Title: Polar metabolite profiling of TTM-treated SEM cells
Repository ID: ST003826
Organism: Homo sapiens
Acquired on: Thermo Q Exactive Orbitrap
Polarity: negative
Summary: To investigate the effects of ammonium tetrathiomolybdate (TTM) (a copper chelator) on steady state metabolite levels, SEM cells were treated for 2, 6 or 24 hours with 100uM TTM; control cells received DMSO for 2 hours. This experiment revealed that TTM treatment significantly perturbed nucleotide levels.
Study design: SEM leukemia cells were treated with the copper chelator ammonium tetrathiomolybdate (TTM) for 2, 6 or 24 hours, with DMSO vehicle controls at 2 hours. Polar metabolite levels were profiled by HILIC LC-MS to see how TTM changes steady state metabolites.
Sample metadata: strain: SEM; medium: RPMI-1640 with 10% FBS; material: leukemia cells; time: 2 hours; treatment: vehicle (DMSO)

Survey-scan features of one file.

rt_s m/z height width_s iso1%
84 434.308 1.2e6 10 30
84 328.285 1.2e6 9 21
84 764.525 9.9e5 24 56
84 865.506 9.1e5 9 55
84 473.281 8.9e5 18 33
84 775.552 8.4e5 13 75
84 536.504 7.7e5 9 42
84 282.280 7.0e5 9 18
84 698.559 6.3e5 21 -
84 599.500 4.9e5 9 39
84 720.498 4.3e5 18 -
84 456.273 4.0e5 15 -
84 945.358 3.3e5 9 68
84 913.581 2.8e5 14 -
84 134.894 2.6e5 10 -
84 961.334 2.5e5 7 69
84 393.768 2.5e5 9 -
84 284.295 2.3e5 8 -
84 326.269 2.2e5 9 -
84 745.505 2.1e5 7 -
84 668.282 2.0e5 6 -
84 406.277 1.9e5 7 -
85 892.573 5.6e5 23 -
85 697.293 5.0e5 10 42
85 575.994 2.7e5 8 -
85 833.520 2.4e5 9 -
86 814.562 3.1e5 12 -
86 843.561 3.0e5 26 -
86 740.525 2.9e5 12 -
87 848.605 2.2e6 68 -
87 868.574 1.1e6 25 47
87 751.551 8.2e5 43 -
87 762.512 3.7e5 10 -
87 895.591 3.6e5 15 64
88 325.184 3.0e6 16 24
88 821.576 2.3e6 58 -
88 251.165 2.0e6 21 -
88 793.545 1.7e6 30 36
88 339.200 1.2e6 14 -
88 866.557 6.3e5 17 -
